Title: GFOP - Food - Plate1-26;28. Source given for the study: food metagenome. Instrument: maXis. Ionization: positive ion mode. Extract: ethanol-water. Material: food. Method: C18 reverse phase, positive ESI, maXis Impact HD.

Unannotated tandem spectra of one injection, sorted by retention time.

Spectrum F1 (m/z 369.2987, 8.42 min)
+ (below 10%): 329.200. ++ (10-30%): 367.196. +++ (above 30% of base peak): 369.297.

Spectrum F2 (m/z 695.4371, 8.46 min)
+ (below 10%): 236.236,385.206,575.564,557.547,365.271,362.345. ++ (10-30%): 368.198,574.558,556.549,369.299. +++ (above 30% of base peak): 367.195.

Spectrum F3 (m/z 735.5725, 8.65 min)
+ (below 10%): 598.554,732.547. ++ (10-30%): 380.287,185.079,735.575. +++ (above 30% of base peak): 184.074,379.284.

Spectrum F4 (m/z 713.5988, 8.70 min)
+ (below 10%): 558.546,362.342,576.561,237.240,572.538,121.102,140.049. ++ (10-30%): 557.549,184.073,711.435. +++ (above 30% of base peak): 574.558,556.546,575.563,236.237.

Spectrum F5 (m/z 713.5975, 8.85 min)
+ (below 10%): 576.564,184.072,558.555. ++ (10-30%): 557.549,362.341,140.047. +++ (above 30% of base peak): 574.557,556.545,575.561,236.237.

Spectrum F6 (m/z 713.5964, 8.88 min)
+ (below 10%): 140.047,576.563,363.345,184.075,237.240,558.555. ++ (10-30%): 557.552,236.237,362.344. +++ (above 30% of base peak): 574.556,556.545,575.559.

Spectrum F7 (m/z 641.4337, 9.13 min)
+ (below 10%): 639.402. +++ (above 30% of base peak): 641.434.

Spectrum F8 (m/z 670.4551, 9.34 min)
+ (below 10%): 622.045,667.383,530.529,668.420,447.289,548.561. ++ (10-30%): 184.074. +++ (above 30% of base peak): 670.456.

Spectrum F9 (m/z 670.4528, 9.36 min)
+ (below 10%): 548.548,547.530. ++ (10-30%): 667.409. +++ (above 30% of base peak): 670.453,184.074.

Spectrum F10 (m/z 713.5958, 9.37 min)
+ (below 10%): 140.047,576.562,558.551,363.346. ++ (10-30%): 557.550,236.238,362.342. +++ (above 30% of base peak): 574.556,556.546,575.560.

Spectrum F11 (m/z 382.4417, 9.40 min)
+ (below 10%): 236.236,237.240. ++ (10-30%): 184.074. +++ (above 30% of base peak): 382.443.

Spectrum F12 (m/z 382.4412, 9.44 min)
+ (below 10%): 236.237,124.999,186.222,237.239,214.255. ++ (10-30%): 184.072. +++ (above 30% of base peak): 382.442.

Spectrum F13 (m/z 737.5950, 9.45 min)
++ (10-30%): 274.254,735.578,582.559,416.389,600.569,614.549,162.030,144.017,601.575. +++ (above 30% of base peak): 612.572,184.075,594.563,613.578,595.563.

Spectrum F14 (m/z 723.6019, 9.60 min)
+ (below 10%): 600.572,185.075,582.560,720.558,601.575,574.555,236.244,721.570. ++ (10-30%): 184.074. +++ (above 30% of base peak): 723.601.

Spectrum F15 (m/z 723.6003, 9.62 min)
+ (below 10%): 586.556,185.078,236.240,720.577,598.555,721.563,721.479,582.557,575.554,574.555,601.567. ++ (10-30%): 600.572. +++ (above 30% of base peak): 723.600,184.074.

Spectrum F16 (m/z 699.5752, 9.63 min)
+ (below 10%): 572.541. ++ (10-30%): 557.545,401.355,362.338,665.599,558.525,385.330,576.568. +++ (above 30% of base peak): 574.557,184.073,556.545,384.329,575.559,236.238.

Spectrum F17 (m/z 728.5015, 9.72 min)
+ (below 10%): 574.552,600.571,582.564,236.240,556.545,575.562,583.560. ++ (10-30%): 339.287. +++ (above 30% of base peak): 728.498,184.074.

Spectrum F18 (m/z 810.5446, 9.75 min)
+ (below 10%): 185.076,671.496. ++ (10-30%): 670.492,385.274. +++ (above 30% of base peak): 184.074,669.488.

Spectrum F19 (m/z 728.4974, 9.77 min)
+ (below 10%): 154.061,574.569,583.557,236.232,601.579,582.563. ++ (10-30%): 339.291,600.572. +++ (above 30% of base peak): 184.073,728.497.

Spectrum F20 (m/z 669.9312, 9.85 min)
+ (below 10%): 646.933,622.020. ++ (10-30%): 667.403,646.425,668.416. +++ (above 30% of base peak): 184.073,669.931.

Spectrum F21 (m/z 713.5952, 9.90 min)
+ (below 10%): 140.048,558.546. ++ (10-30%): 588.570,557.548,711.430,570.560,362.342,576.559,589.575. +++ (above 30% of base peak): 574.556,184.074,556.547,575.562,236.238.

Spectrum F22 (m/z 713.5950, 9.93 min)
+ (below 10%): 711.429,140.048,237.243,571.562. ++ (10-30%): 557.548,236.238,588.576,570.562,362.341,589.577. +++ (above 30% of base peak): 574.556,184.074,556.548,575.559.

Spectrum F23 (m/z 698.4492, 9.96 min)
+ (below 10%): 236.239,184.073,575.562,675.450,557.546,362.342,87.044,514.460,675.954,185.073. ++ (10-30%): 574.553,556.546. +++ (above 30% of base peak): 698.449.

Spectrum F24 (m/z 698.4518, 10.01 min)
+ (below 10%): 184.072,557.549,675.451,681.579,514.463,638.452,675.947,362.337,337.281. ++ (10-30%): 556.546,575.559,236.238. +++ (above 30% of base peak): 698.450,574.555.

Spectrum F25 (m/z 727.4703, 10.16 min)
+ (below 10%): 339.291,704.471,704.974,600.572,586.553,574.556,583.477,109.101,705.468,337.276,584.472,582.562. ++ (10-30%): 184.073. +++ (above 30% of base peak): 727.470.

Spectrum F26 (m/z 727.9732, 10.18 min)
+ (below 10%): 600.575,574.557,586.562,556.553,337.269,154.066,582.561,340.295,392.298,185.079,725.439. ++ (10-30%): 339.295. +++ (above 30% of base peak): 727.973,184.074.

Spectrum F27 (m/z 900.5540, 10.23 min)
+ (below 10%): 86.097,696.510. ++ (10-30%): 842.481,719.493,305.981,184.074,695.504,550.324,843.489. +++ (above 30% of base peak): 900.546,717.486,841.477,146.983,718.489.

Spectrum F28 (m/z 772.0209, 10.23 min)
+ (below 10%): 185.077. ++ (10-30%): 772.017. +++ (above 30% of base peak): 184.074.

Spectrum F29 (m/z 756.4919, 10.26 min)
+ (below 10%): 613.558,185.077,614.560. +++ (above 30% of base peak): 184.074,756.491.

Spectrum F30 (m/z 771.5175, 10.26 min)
+ (below 10%): 185.075. ++ (10-30%): 771.517. +++ (above 30% of base peak): 184.074.

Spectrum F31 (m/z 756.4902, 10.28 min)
+ (below 10%): 613.554,185.076,614.563. +++ (above 30% of base peak): 756.490,184.074.

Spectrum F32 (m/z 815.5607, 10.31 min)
+ (below 10%): 185.076,195.004,673.516. +++ (above 30% of base peak): 184.074,815.559.

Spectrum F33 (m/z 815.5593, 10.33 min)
+ (below 10%): 673.520,185.075,674.527. +++ (above 30% of base peak): 184.074,815.559.

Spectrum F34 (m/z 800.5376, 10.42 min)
+ (below 10%): 342.309,185.075,797.631,617.445. ++ (10-30%): 625.522,626.521,341.304. +++ (above 30% of base peak): 184.074,800.534.

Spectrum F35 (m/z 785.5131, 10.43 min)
+ (below 10%): 647.506,185.076. +++ (above 30% of base peak): 184.074,785.513.

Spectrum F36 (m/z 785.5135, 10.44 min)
+ (below 10%): 185.078. +++ (above 30% of base peak): 184.074,785.513.

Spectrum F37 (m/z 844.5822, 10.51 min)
+ (below 10%): 841.501,185.078,679.461,447.295,795.542. +++ (above 30% of base peak): 844.580,184.074.

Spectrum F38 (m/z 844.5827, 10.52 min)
+ (below 10%): 841.503,563.379,621.426,389.253,447.294,198.975,505.334,700.541,842.548,186.125,117.091. ++ (10-30%): 184.073. +++ (above 30% of base peak): 844.580.

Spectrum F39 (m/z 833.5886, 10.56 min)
+ (below 10%): 186.125,505.333,737.500,389.252,117.090,185.077,621.427. ++ (10-30%): 831.059,829.562,175.131,447.291. +++ (above 30% of base peak): 184.074,830.059,830.558.

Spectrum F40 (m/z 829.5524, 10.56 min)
+ (below 10%): 505.335,447.296,389.254,621.427,679.465,737.509,563.370,115.074,157.113,795.545,564.391,313.202. +++ (above 30% of base peak): 829.557,184.074.

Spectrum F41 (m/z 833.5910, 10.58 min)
+ (below 10%): 185.077,505.337,389.251,563.377,831.556,679.457,447.295. ++ (10-30%): 829.555,831.058,175.132,117.092. +++ (above 30% of base peak): 184.074,830.061,830.562.

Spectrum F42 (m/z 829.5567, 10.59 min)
+ (below 10%): 679.464,447.295,117.090,505.331,389.253,185.079,621.418,186.121,826.543,737.510,795.550,591.367. +++ (above 30% of base peak): 829.557,184.073.

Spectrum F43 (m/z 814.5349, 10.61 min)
+ (below 10%): 195.003,475.291,417.247,673.525,87.045,792.035,791.523,625.522,647.505,533.327,707.450. +++ (above 30% of base peak): 814.534,184.074.

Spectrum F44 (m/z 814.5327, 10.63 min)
+ (below 10%): 673.522,185.077,87.047,792.022,791.530,475.296,195.003,674.516,417.254. +++ (above 30% of base peak): 814.534,184.074.

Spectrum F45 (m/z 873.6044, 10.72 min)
+ (below 10%): 184.075,389.252,505.337,117.091,447.289,795.543,871.550,817.463,305.985,563.373. +++ (above 30% of base peak): 873.602.

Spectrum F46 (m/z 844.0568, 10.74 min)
+ (below 10%): 700.539,533.325,195.001,841.497,475.281,417.247,842.499,820.555,707.458,649.418,177.123. ++ (10-30%): 699.530,184.074. +++ (above 30% of base peak): 844.057.

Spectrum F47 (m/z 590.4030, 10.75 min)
+ (below 10%): 588.556. ++ (10-30%): 587.548. +++ (above 30% of base peak): 590.402.

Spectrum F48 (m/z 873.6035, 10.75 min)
+ (below 10%): 184.073,621.416,679.457,563.374,843.562,505.340,447.296,737.495,389.250,175.132,795.524. +++ (above 30% of base peak): 873.601.

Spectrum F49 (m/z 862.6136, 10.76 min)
+ (below 10%): 447.294,175.135,621.421,737.509,185.075,233.176,679.459. ++ (10-30%): 860.085,858.584,860.583,505.335. +++ (above 30% of base peak): 859.080,184.074,859.578.

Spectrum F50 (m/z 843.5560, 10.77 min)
+ (below 10%): 699.535,184.074,700.542,591.370,841.506,707.451,475.290,533.319,820.542,649.410,821.557,823.536,534.328. +++ (above 30% of base peak): 843.555.

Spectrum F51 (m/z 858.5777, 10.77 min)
+ (below 10%): 447.292,175.132,389.250,563.379,185.076,87.047,505.323,621.424,853.593,856.591,177.118,157.126. +++ (above 30% of base peak): 858.578,184.073.

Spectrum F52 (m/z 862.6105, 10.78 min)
+ (below 10%): 447.293,621.417,737.497,563.372,389.258. ++ (10-30%): 860.082,505.339,860.587,117.093,679.461. +++ (above 30% of base peak): 859.080,859.579,184.074,858.580.

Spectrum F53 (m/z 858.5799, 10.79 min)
+ (below 10%): 175.134,185.078,447.291,117.090,389.250,622.416,505.337,591.368,737.509,621.416. +++ (above 30% of base peak): 858.578,184.073.

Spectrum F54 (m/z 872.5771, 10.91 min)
+ (below 10%): 184.075,475.285,850.074,417.249,765.500,533.331,823.540,200.123,870.594,736.502,649.421,849.576,592.370. +++ (above 30% of base peak): 872.576.

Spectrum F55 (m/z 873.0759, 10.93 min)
+ (below 10%): 649.411,87.045,533.328,765.492,184.075,591.374,417.242,707.465,475.283,824.533,359.210,200.120,157.124. +++ (above 30% of base peak): 873.077.

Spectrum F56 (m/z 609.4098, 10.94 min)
+ (below 10%): 282.315,505.345,310.310,607.519. +++ (above 30% of base peak): 609.412.

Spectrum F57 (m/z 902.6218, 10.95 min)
+ (below 10%): 735.497,736.505,872.577,737.492,679.462,389.252,305.982,873.068,117.093,563.378,505.352. +++ (above 30% of base peak): 902.621.

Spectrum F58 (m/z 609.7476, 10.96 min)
+ (below 10%): 282.314,447.293,607.520,505.338. +++ (above 30% of base peak): 609.746.

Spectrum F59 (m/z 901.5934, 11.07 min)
+ (below 10%): 737.511,475.288,87.046,157.126,823.551,649.420,417.239,533.335,707.457,899.624,879.098,650.408,765.491. +++ (above 30% of base peak): 901.596.

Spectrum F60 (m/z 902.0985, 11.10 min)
+ (below 10%): 417.246,649.413,707.446,591.378,899.625,765.498,533.331,900.126,823.537,157.115,881.573,475.290,737.513. +++ (above 30% of base peak): 902.099.

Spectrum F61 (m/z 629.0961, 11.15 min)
+ (below 10%): 438.292. +++ (above 30% of base peak): 629.094.

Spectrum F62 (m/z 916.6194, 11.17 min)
+ (below 10%): 563.386,621.416,117.089,175.135. +++ (above 30% of base peak): 916.621.

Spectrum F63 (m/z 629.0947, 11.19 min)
+ (below 10%): 467.300,563.374,585.531,409.769,505.337,389.253. +++ (above 30% of base peak): 629.095.

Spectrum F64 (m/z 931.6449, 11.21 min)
+ (below 10%): 175.132,447.290,186.126. +++ (above 30% of base peak): 931.641.

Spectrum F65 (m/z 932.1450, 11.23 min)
+ (below 10%): 679.471. +++ (above 30% of base peak): 932.143,930.619.

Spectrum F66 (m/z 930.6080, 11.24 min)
+ (below 10%): 707.453,928.621,447.291,117.091,417.246,157.126,475.295,533.330,200.121. +++ (above 30% of base peak): 930.620.

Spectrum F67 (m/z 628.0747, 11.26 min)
+ (below 10%): 625.040,624.370,612.741,625.382,613.079,613.411. ++ (10-30%): 625.297. +++ (above 30% of base peak): 628.073.

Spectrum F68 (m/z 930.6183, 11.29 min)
+ (below 10%): 649.411,200.120,591.368,707.456,928.633,533.330,475.288,881.578,765.482,650.419,592.377,908.612,417.248. +++ (above 30% of base peak): 930.618.

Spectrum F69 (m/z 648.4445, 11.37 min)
+ (below 10%): 264.268. +++ (above 30% of base peak): 648.442.

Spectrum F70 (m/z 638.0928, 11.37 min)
+ (below 10%): 438.287,389.246,496.328. +++ (above 30% of base peak): 638.089.

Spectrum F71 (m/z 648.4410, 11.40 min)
+ (below 10%): 389.250,621.424. +++ (above 30% of base peak): 648.438.

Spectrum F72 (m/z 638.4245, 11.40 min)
+ (below 10%): 409.773,389.251,467.306. +++ (above 30% of base peak): 638.425.

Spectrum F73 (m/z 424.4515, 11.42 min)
++ (10-30%): 200.201. +++ (above 30% of base peak): 424.452.

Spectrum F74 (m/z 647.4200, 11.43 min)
+ (below 10%): 632.422,447.290,322.215,380.752. ++ (10-30%): 409.260. +++ (above 30% of base peak): 647.424.

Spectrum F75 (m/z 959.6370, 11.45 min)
+ (below 10%): 200.123,359.207,707.448,765.502,175.133,957.665,873.084,621.427,475.288. +++ (above 30% of base peak): 959.638.

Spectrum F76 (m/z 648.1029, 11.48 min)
+ (below 10%): 632.089,632.434,313.199,496.326,389.255,447.298,632.751,417.243,645.449. +++ (above 30% of base peak): 648.105.

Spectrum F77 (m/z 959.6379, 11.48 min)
+ (below 10%): 957.664,708.475,649.410,591.368,707.463,823.543,417.251,765.493,957.153. +++ (above 30% of base peak): 959.638.

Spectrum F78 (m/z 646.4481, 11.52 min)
+++ (above 30% of base peak): 632.450,505.338,351.727,409.271,389.261.

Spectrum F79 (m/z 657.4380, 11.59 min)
+ (below 10%): 654.425. +++ (above 30% of base peak): 657.438.

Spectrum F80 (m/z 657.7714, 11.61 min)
+ (below 10%): 642.110,642.764,642.433,613.560,654.435,389.248,654.515. +++ (above 30% of base peak): 657.772.

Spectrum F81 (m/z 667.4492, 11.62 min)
+ (below 10%): 664.480,651.778. +++ (above 30% of base peak): 667.449.

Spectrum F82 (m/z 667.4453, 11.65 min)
+ (below 10%): 652.103,651.755,664.497,665.529,651.428,649.414,505.338,563.375. +++ (above 30% of base peak): 667.449.

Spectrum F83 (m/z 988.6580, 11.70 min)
+ (below 10%): 988.971. +++ (above 30% of base peak): 988.657.

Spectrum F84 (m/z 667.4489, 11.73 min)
+ (below 10%): 651.771,651.439,380.748,389.252,467.311,563.380,438.295,481.798,200.120,525.851. +++ (above 30% of base peak): 667.451.

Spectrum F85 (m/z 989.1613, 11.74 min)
+ (below 10%): 649.425,965.653,986.701. +++ (above 30% of base peak): 989.159.

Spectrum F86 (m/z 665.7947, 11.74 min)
+++ (above 30% of base peak): 651.771,651.436,652.102,467.320,652.450,622.031,663.481,157.110.

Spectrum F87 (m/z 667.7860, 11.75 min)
+ (below 10%): 651.770,651.432,467.307,438.293,447.288,409.267,175.136,496.330,438.788,389.258,539.349,652.101,563.386. +++ (above 30% of base peak): 667.787.

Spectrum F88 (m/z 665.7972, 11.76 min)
+++ (above 30% of base peak): 651.433,438.287,652.097,651.763,663.470,563.382,389.253,662.572.

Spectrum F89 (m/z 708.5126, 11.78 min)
+ (below 10%): 665.457,705.552,291.237. ++ (10-30%): 608.396,708.517,496.268,609.414,706.130. +++ (above 30% of base peak): 551.330,663.453,607.393,495.263,664.459,552.333.

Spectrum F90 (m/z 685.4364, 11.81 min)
+++ (above 30% of base peak): 685.436.

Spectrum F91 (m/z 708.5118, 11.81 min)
+ (below 10%): 609.397,665.466,439.203,553.337. ++ (10-30%): 708.513,496.271. +++ (above 30% of base peak): 607.391,663.454,551.330,495.267,608.393,664.458,552.331.
